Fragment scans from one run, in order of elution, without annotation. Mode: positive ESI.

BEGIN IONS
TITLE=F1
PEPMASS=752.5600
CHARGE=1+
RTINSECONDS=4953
361.2875 29
363.3348 2
364.2680 16
365.3515 4
366.2272 3
388.3130 2
389.3788 7
390.3753 7
392.3446 100
393.3492 2
479.4583 3
481.1608 2
509.6507 2
611.5576 14
709.4631 4
734.6339 24
END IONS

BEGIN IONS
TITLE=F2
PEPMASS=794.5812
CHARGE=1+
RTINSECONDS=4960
183.9845 66
433.2640 3
453.3044 3
457.4189 15
459.2799 9
460.5397 3
482.1349 4
493.5491 3
495.5043 16
503.3690 3
508.5611 3
509.5228 6
521.4329 38
522.4994 5
523.5269 100
535.4731 18
536.5912 3
537.4788 13
538.2647 4
548.4644 3
549.5765 48
551.5981 23
577.6402 8
611.5322 5
614.6548 4
622.4834 3
635.4457 4
639.0768 5
652.6027 4
653.6210 83
734.4342 3
735.4814 45
736.5313 5
751.9608 5
776.4603 6
777.6110 17
END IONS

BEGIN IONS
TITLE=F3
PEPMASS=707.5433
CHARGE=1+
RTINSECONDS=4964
184.0258 100
185.0261 28
186.1037 8
240.2911 3
259.0469 5
291.2794 3
317.3551 5
335.8975 3
424.3294 3
429.5140 2
451.3671 7
465.2606 4
479.4368 4
506.5391 2
508.4282 3
529.4207 4
535.3422 5
566.6127 3
569.6771 2
581.3699 12
583.4847 3
592.5172 15
602.6368 2
605.8810 2
609.7263 3
620.5093 2
647.4483 11
663.3845 3
689.1807 6
689.7881 21
690.5389 4
691.7966 4
696.0101 3
698.5297 6
END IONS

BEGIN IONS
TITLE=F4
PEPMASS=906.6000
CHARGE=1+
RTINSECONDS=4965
286.0603 5
287.0201 11
297.2851 6
309.1099 5
316.1517 8
348.3365 4
420.0794 8
441.4750 5
466.3740 4
483.3942 5
521.1120 7
568.6657 6
575.4266 9
577.5283 19
579.6708 13
604.4810 7
605.6351 68
606.5609 20
607.7620 16
610.4626 4
622.7838 5
626.6915 15
633.5946 27
635.6337 9
646.5769 33
648.4854 4
725.8151 7
770.6784 10
775.8117 10
782.7654 7
821.5959 100
822.4500 9
824.4090 5
847.6324 13
850.5502 4
889.7048 37
END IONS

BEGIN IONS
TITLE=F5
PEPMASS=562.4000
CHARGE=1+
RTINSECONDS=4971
219.2124 14
238.1711 20
255.2341 11
256.3157 17
264.0884 5
279.3291 31
288.2455 7
293.1465 5
306.3622 10
312.1579 10
340.4191 5
355.2526 10
369.3433 9
375.3346 8
393.2311 6
396.1230 13
406.4209 8
413.3228 8
418.4101 5
427.3230 17
433.2084 10
438.3127 9
446.4827 8
459.4295 5
475.5414 14
478.3709 7
478.9988 11
484.5295 10
485.5073 11
498.3828 6
502.4482 19
504.4422 5
518.7554 15
533.8630 7
544.6691 100
545.5274 22
END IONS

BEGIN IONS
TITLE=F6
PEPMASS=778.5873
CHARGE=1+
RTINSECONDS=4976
184.1092 3
292.2983 3
385.3633 2
386.2896 3
387.3817 43
389.3588 6
390.2477 13
391.3175 5
392.3828 100
393.3472 8
394.3637 8
420.4827 4
441.2578 4
479.4481 4
481.5757 2
507.4747 11
519.3570 3
521.6342 6
535.5948 8
617.8502 2
629.1292 2
637.6864 35
654.7854 12
665.2044 4
679.5147 3
719.4925 8
720.6627 3
722.4906 4
736.0296 5
736.9384 3
743.5972 2
760.6763 33
761.6462 7
769.7809 6
END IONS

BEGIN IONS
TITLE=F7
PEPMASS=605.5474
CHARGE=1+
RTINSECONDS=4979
135.0986 3
137.1180 2
149.1649 4
151.1284 2
153.1575 2
163.1095 2
165.1533 3
177.1858 2
179.0823 3
247.2626 10
249.3014 5
265.1947 58
266.3054 5
267.3009 16
321.2621 14
325.2927 2
341.2686 7
342.2105 2
531.4724 9
549.5151 3
587.4703 2
588.6388 1
605.5547 100
END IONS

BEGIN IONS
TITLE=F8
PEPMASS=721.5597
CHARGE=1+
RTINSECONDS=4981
184.0488 49
185.1131 14
239.2128 3
277.0602 3
283.3352 5
296.1725 3
382.7971 3
422.1856 5
478.4025 3
480.4114 3
485.4423 4
492.2511 3
503.4132 4
538.4941 3
576.1431 3
580.4840 3
581.4017 3
592.5495 5
594.4799 4
595.4077 100
596.3096 11
597.4720 16
605.5214 7
606.5223 87
611.5740 3
616.7864 2
651.2575 2
661.4503 40
677.5103 4
679.6978 3
684.1778 14
685.2972 2
703.2545 7
703.9442 4
704.5710 69
END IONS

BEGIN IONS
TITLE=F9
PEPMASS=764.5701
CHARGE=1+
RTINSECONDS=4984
184.0720 18
185.0864 3
291.1030 5
311.2238 6
339.2358 4
365.0995 3
378.3138 4
387.2827 6
404.4380 3
475.3423 5
480.6896 5
491.5349 5
493.4778 14
495.3759 5
498.3977 3
507.6116 5
521.5184 9
526.3566 3
547.5374 5
575.3904 3
578.9706 7
613.5352 5
623.6097 100
630.4809 3
640.6884 5
667.6320 4
679.8108 5
682.6871 3
704.3188 5
705.5262 13
719.4300 4
721.6067 7
727.7761 3
729.6583 3
746.4871 12
747.5664 3
END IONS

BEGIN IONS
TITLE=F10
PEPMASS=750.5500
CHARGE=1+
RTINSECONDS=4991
359.3176 14
361.2676 15
364.2448 100
365.3627 6
366.1327 3
370.1781 2
386.2663 5
387.2695 61
388.4744 2
390.2798 82
392.2702 30
465.7059 2
493.5259 3
507.3893 5
590.6456 3
607.4323 2
609.5789 16
626.7274 8
627.7505 3
652.6450 4
690.4498 4
707.5341 8
712.8381 3
732.5473 49
END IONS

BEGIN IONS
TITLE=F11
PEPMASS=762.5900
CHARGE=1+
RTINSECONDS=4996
184.0349 100
185.0417 24
186.0535 8
378.4289 8
385.2944 3
506.4329 3
577.6116 21
605.5862 3
621.5082 8
622.4283 3
637.3938 3
664.4550 3
695.0010 2
744.6362 5
745.5591 4
751.2678 3
END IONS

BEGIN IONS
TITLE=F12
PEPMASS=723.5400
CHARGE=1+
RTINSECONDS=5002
177.2158 3
236.0634 2
240.3036 3
249.2633 6
308.2398 2
327.8006 5
336.3356 5
354.2462 2
359.3748 10
360.3296 3
364.3055 13
365.1866 12
381.3101 3
386.3336 5
460.8358 3
467.4805 4
471.3698 2
473.5439 2
577.7133 7
593.3748 4
596.5396 3
597.7042 5
599.6240 100
600.6660 3
607.4866 2
625.8265 5
664.5800 11
680.1187 2
705.4691 8
706.6395 21
END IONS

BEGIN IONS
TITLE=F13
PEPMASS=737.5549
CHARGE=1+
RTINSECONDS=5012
155.0762 10
185.2029 11
186.1127 8
199.0654 8
241.2217 9
245.1851 14
263.2818 100
265.2001 7
360.3363 11
390.3189 5
399.2708 6
429.4915 8
451.3881 6
455.1666 5
466.3851 15
475.4200 15
520.2173 11
528.6370 6
591.7290 15
595.8565 18
598.3671 5
601.3170 28
613.4888 12
621.7051 6
639.6100 8
648.6846 9
663.5177 50
664.5093 9
676.4510 10
678.2990 6
679.6893 16
681.7103 23
691.5354 6
695.2111 7
720.1046 24
720.7494 7
END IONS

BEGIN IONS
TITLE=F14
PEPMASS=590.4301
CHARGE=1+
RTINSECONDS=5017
235.2246 2
288.3345 3
335.0649 5
338.0558 7
347.3849 2
350.3452 4
447.4099 3
527.2944 2
529.9668 4
531.2399 3
555.5082 3
572.6976 20
573.4333 100
581.4667 3
582.5927 2
END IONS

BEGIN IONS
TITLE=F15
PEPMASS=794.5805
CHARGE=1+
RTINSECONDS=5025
163.1884 2
184.0912 50
313.3104 3
392.3394 3
406.0545 4
437.3018 3
457.3199 13
459.3906 8
464.3139 3
465.2880 5
482.4296 2
495.5283 23
507.4865 7
509.6630 8
521.5149 34
522.7610 10
523.4789 75
535.5618 12
536.5357 4
537.5370 24
549.5974 39
550.4376 4
551.5793 19
577.7311 5
611.5605 4
614.7717 5
623.6800 3
653.5925 100
654.2988 3
709.1797 2
735.5305 45
736.6651 5
751.4921 6
752.2074 3
776.9702 6
777.6658 19
END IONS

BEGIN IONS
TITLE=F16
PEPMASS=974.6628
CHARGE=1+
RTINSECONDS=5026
453.2363 16
465.2449 11
587.2855 15
603.6415 20
627.5963 5
632.6035 17
653.3124 14
655.6771 100
669.6631 21
674.6213 34
717.9598 13
743.7430 17
789.3417 15
818.7040 8
838.8340 16
843.5562 25
862.4387 9
866.6219 7
874.6736 7
888.9675 10
889.5906 60
913.6119 7
914.8308 13
936.9375 10
956.9731 31
END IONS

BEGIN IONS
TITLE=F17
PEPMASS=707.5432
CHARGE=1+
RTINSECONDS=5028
184.0392 100
185.0437 30
186.0651 4
267.3109 3
294.2894 6
340.1344 2
385.6647 2
409.3559 4
423.2325 2
449.3437 3
465.3538 4
469.5095 2
470.5197 7
477.2725 2
496.3761 4
519.4520 4
524.4583 3
542.4958 3
561.7195 7
578.3663 3
580.4152 7
581.4501 19
582.1895 3
583.5992 7
592.3990 7
609.6838 3
647.5714 7
649.4089 2
661.3869 4
671.6555 3
679.7554 3
686.2112 2
688.6603 4
689.7632 14
690.5198 4
691.4191 2
END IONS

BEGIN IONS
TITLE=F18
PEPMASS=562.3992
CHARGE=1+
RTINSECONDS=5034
123.1580 6
133.9270 4
153.0629 4
194.2234 9
227.2576 4
235.1839 9
252.1974 11
263.3140 19
280.3203 15
296.1136 7
307.1811 7
323.3770 12
347.3343 5
352.3686 6
364.3885 8
388.3287 10
394.8311 10
399.2594 10
416.1053 4
425.9385 7
467.3340 4
475.4031 12
477.2172 18
484.6911 10
488.3041 12
492.1879 10
497.4944 11
502.3818 13
504.1390 12
520.3925 9
527.7120 10
540.5777 13
544.5643 100
545.6433 55
552.2234 7
553.7827 38
END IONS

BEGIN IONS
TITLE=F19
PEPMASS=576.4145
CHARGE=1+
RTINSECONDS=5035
146.8524 22
163.1141 17
168.1628 18
189.2037 26
219.2671 48
237.1714 26
238.2606 26
239.2888 26
248.2602 19
265.3291 85
269.8815 87
278.1624 18
304.1504 25
306.1294 23
310.3156 24
311.3145 22
314.3169 27
319.1317 26
321.3274 45
335.2914 22
340.3549 38
341.2234 32
347.2619 21
360.2818 31
392.2728 25
413.0858 35
415.3201 24
475.3710 95
485.2097 30
520.4308 22
522.3442 35
541.1955 27
548.7578 17
558.4310 100
559.5009 70
560.2874 29
END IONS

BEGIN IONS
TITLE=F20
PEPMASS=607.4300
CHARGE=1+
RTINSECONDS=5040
165.1160 2
247.2448 3
265.3322 11
266.2220 10
267.2747 10
268.2666 4
299.2540 2
323.3548 2
325.3552 3
495.3301 9
551.3535 100
552.1971 5
589.6464 4
598.4993 5
END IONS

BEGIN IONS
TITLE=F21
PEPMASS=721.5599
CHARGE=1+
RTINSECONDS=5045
184.0791 56
185.0912 7
291.1133 3
307.1299 3
309.1024 3
310.1901 5
316.3165 2
323.1666 3
411.4626 2
469.2429 10
472.4453 3
538.5090 2
580.5688 8
594.7905 5
595.4631 100
596.4206 16
597.4941 10
606.4882 46
623.8652 2
627.3938 2
640.7238 4
661.4775 28
662.5994 5
668.2792 5
677.6818 3
679.5155 3
703.5301 18
704.4709 39
712.4982 6
END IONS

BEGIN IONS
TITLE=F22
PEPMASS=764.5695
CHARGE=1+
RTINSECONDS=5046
184.0723 10
184.9971 11
187.0305 4
367.0924 5
378.3654 35
385.3688 5
387.3851 16
401.3896 8
477.2773 6
481.2000 5
482.1112 5
491.8765 6
492.9287 7
493.5432 36
495.5185 11
519.6104 6
521.4972 16
526.2614 6
577.6812 5
603.4681 11
610.1844 19
623.5286 100
627.5958 11
629.8254 8
640.8568 8
663.4437 10
704.7706 12
705.6343 29
721.4418 6
729.6165 12
730.6538 5
746.1068 8
746.7845 31
747.6416 21
751.2969 5
753.1124 24
END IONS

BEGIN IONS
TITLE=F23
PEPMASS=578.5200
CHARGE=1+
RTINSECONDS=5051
135.1212 4
137.0781 2
151.0969 5
163.0754 2
165.0642 5
179.1691 2
221.1704 2
239.2324 8
240.2293 8
241.2043 2
247.2115 4
248.2041 6
256.2453 2
258.2150 2
265.3311 14
266.2220 10
267.3318 2
268.2493 2
293.2416 2
303.3745 2
321.2673 7
327.2829 4
342.4110 4
453.2253 5
463.4746 1
477.2621 1
492.7422 1
504.5591 5
522.5096 3
543.1592 2
545.5597 2
547.5174 2
560.5305 7
561.4212 7
569.9495 8
578.5257 100
END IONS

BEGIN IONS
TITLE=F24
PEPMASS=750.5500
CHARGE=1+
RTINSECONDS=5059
359.3221 5
361.2038 17
364.2594 100
365.2717 6
366.2790 3
387.2754 57
390.2235 50
390.9077 4
392.3095 22
510.5738 4
591.2491 3
609.5055 17
627.6724 2
663.4866 4
690.5107 3
692.6560 2
707.6411 6
721.8635 2
732.6602 31
733.8250 4
END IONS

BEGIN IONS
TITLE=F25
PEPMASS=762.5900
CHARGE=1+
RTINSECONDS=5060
184.0173 100
184.9934 31
186.0730 8
385.3260 6
491.7311 5
499.3711 5
502.4315 2
524.5998 2
577.4946 23
579.5939 2
616.8837 3
621.5782 5
651.7146 3
653.5807 3
707.8318 2
728.9545 2
744.2681 2
744.9756 4
745.6185 2
END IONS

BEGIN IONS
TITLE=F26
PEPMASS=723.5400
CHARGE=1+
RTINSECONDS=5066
184.0201 3
233.1393 4
245.2794 3
328.3945 6
360.1119 4
364.3175 18
365.3535 6
438.8544 2
455.2531 3
456.7462 3
463.5163 3
467.5156 3
471.2570 2
511.3818 4
528.3732 2
538.4738 2
562.6047 3
577.5193 4
597.4252 6
599.4833 100
600.4617 10
608.4885 4
617.7504 2
625.5579 10
639.3546 3
663.1789 7
664.5294 19
665.2207 3
668.2989 3
681.5641 10
682.3975 2
687.6235 2
705.8362 11
706.7140 15
714.8254 2
721.0074 3
END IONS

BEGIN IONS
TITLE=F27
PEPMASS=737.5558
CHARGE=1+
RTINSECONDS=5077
184.1042 7
184.8555 5
211.0869 8
263.2901 100
291.3210 7
313.7937 8
336.1135 6
344.1899 13
373.3098 14
425.2532 6
439.4523 14
464.5203 7
473.4543 8
475.3577 21
519.3678 8
520.2593 6
527.5074 11
532.3448 7
545.5170 5
564.3029 8
579.5310 6
591.7013 12
595.5847 15
601.7617 10
604.4508 7
608.3840 6
609.6884 9
611.5289 7
613.5470 29
663.5496 19
664.6104 12
679.6129 13
691.6235 8
719.6790 28
720.5087 19
721.5280 9
END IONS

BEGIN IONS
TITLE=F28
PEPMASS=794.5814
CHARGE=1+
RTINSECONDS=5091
184.0712 31
417.4390 4
437.4758 4
439.2614 3
457.2706 5
459.2822 18
483.3420 4
495.5183 20
507.3578 8
520.7640 3
521.4812 17
522.5493 9
523.5098 65
535.5045 11
536.5682 6
537.4106 14
538.3643 6
548.5631 7
549.6074 39
551.4241 17
563.5622 4
577.5299 11
608.5910 4
611.5232 6
612.5048 4
614.9025 4
622.5284 4
623.4427 4
653.5587 100
654.5989 6
680.5687 3
735.6045 35
736.4525 8
751.5837 4
776.2933 8
777.5380 27
END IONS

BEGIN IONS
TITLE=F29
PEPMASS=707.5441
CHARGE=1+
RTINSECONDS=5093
184.0017 100
185.1261 9
351.3263 2
363.4326 2
450.3799 3
475.3267 3
561.6375 4
581.2924 17
583.4662 3
592.4400 10
595.5629 3
623.5780 3
648.3974 3
662.8304 3
671.4702 3
689.4361 14
690.5838 4
707.5491 12
END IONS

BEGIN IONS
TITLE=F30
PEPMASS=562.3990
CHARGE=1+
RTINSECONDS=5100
189.1201 9
206.1641 6
238.2473 4
242.2580 7
255.2058 10
263.1871 11
270.2632 10
279.3026 25
281.1496 5
295.2597 5
307.3488 6
324.2825 10
331.2202 6
428.3928 20
432.4331 7
449.2072 10
450.2542 11
461.2913 8
464.3539 9
468.3203 9
475.4103 11
490.1353 5
491.2902 7
501.3149 10
503.5641 9
505.5487 9
506.5398 20
507.2537 14
518.9135 21
523.2446 19
526.6515 7
527.4675 26
530.4383 9
544.5582 100
545.6075 64
553.4686 17
END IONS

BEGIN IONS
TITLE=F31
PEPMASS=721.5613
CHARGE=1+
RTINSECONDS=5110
184.0435 37
184.9937 12
306.2397 5
367.2709 2
381.2133 2
469.2877 23
470.2603 3
498.4734 2
499.4042 6
515.4333 3
573.4873 3
576.5609 2
580.5436 3
592.6802 4
594.5077 9
595.4463 100
596.4269 16
597.5037 23
605.8340 3
606.5273 50
607.2646 3
634.2795 5
639.4608 2
661.4882 53
662.2603 7
664.5245 3
677.4973 6
679.6318 2
703.4944 7
704.5311 61
END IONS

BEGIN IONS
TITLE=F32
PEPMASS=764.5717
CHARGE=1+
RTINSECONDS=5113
184.0498 29
185.1026 3
186.0952 6
191.0531 4
298.2584 4
311.3179 4
320.0683 4
322.2923 4
334.1478 4
339.3494 4
368.3658 4
375.0975 7
419.4512 4
425.1561 6
441.0228 4
463.2879 5
467.4315 5
480.3748 4
493.1065 25
519.3949 4
521.5400 35
524.5651 10
536.7387 4
551.4432 10
577.5459 10
578.6007 4
579.5706 10
623.5726 100
629.7064 3
644.8151 5
663.5342 6
705.3901 30
706.1906 4
729.5569 12
746.6579 19
747.4908 17
END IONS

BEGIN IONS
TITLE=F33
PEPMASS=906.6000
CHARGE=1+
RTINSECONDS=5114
243.2598 8
250.2374 7
284.9968 6
287.0148 20
435.3477 11
442.4443 13
504.5203 9
547.4990 8
577.4370 10
578.5591 7
579.6038 6
590.3975 9
603.5524 8
604.7784 17
605.5617 87
606.6016 17
607.5224 61
619.6124 33
624.6441 19
626.5231 8
633.5340 41
635.7411 7
645.6612 22
646.4756 32
647.5882 8
649.6093 9
736.7866 7
747.6899 18
782.7708 8
788.8578 16
789.7975 8
821.6748 100
846.5084 14
871.9771 8
888.7215 55
889.7556 46
END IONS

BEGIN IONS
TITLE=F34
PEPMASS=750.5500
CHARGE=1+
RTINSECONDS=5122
184.1904 2
266.3239 4
359.3032 4
361.3329 17
364.2450 100
365.3329 6
366.2584 2
386.2149 7
387.2692 37
387.9801 2
390.2502 62
392.3457 18
510.3286 4
535.5464 3
609.5665 6
626.5977 6
627.7452 3
652.6735 3
663.5066 6
707.6901 7
731.9889 4
732.6605 29
733.7812 6
END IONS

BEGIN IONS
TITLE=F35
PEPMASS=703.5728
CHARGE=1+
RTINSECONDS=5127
184.0006 100
340.3824 2
364.2194 16
365.2241 13
605.6097 3
685.6183 20
686.5341 3
695.2383 5
END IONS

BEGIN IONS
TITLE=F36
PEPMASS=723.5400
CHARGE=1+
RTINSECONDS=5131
249.2134 4
287.2952 2
299.1838 2
360.3052 4
364.2081 5
365.3969 7
397.6892 2
414.7518 3
419.2493 2
426.2218 5
439.2022 2
467.3696 2
482.0912 4
540.5038 3
569.8135 5
577.6362 16
597.5330 4
598.4980 6
599.5686 100
600.5251 2
603.6036 2
607.4859 2
608.3121 4
625.7626 5
626.7969 5
627.8412 2
655.4427 2
664.6249 8
666.9583 5
680.5309 6
693.4678 3
705.5795 6
706.5844 19
END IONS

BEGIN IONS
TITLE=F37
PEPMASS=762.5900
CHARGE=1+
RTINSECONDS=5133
184.0129 100
185.1113 22
186.0106 5
506.3859 2
507.3755 2
577.6294 23
621.4834 3
703.4254 2
719.4394 6
744.5554 4
745.5152 4
END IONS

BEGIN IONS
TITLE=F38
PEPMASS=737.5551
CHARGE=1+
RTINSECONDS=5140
183.9924 11
185.0765 5
245.1874 9
263.2328 100
301.3266 8
302.3471 7
319.7765 5
360.2598 5
390.3611 5
453.3098 12
463.4019 12
475.3276 22
477.4296 5
501.2826 5
513.5035 5
527.5228 5
573.5509 5
589.5162 5
597.6326 24
602.7725 9
604.6049 11
607.7517 14
608.5623 23
610.5127 16
613.6629 13
614.7861 8
622.5946 5
625.5277 11
663.5304 61
681.4786 5
695.6746 5
702.7518 5
710.2592 10
719.9279 21
720.7165 12
729.4387 9
END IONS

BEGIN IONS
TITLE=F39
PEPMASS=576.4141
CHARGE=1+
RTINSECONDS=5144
131.0543 9
132.1110 14
150.9983 14
237.1943 17
240.2642 10
252.3122 19
270.1647 11
299.2804 32
302.9503 10
306.1700 14
312.2617 12
313.2232 36
314.2877 10
339.2987 17
340.1020 28
341.3141 12
383.3096 21
427.2597 9
429.6822 10
430.4033 12
436.3500 16
450.1710 23
471.4019 11
473.3163 10
475.2900 50
503.0060 18
517.0950 33
519.2551 13
520.6051 12
522.3051 13
534.2674 8
540.4922 11
547.8162 28
558.5866 63
559.4626 100
567.0869 46
END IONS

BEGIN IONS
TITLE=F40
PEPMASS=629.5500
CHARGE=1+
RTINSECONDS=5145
145.0993 2
163.0807 2
175.1829 3
189.1947 2
203.1891 3
205.1680 4
267.2482 6
271.2601 5
289.2144 7
303.3271 3
327.3044 3
341.2836 100
342.2660 47
343.3685 22
344.3519 2
345.2779 25
346.2278 2
361.3584 2
555.6324 4
573.4001 3
611.6780 4
612.6891 3
END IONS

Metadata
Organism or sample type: Homo sapiens
MS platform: LTQ Orbitrap Velos
Preparation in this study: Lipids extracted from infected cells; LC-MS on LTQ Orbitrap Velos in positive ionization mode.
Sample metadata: dose: MOI 5; time: 0 h post-infection; method: lipidomics, positive ionization, LTQ Orbitrap Velos; strain: 2B4; treatment: icSARS-CoV infection; material: cells
Dataset: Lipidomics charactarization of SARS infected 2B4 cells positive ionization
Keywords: proteomics
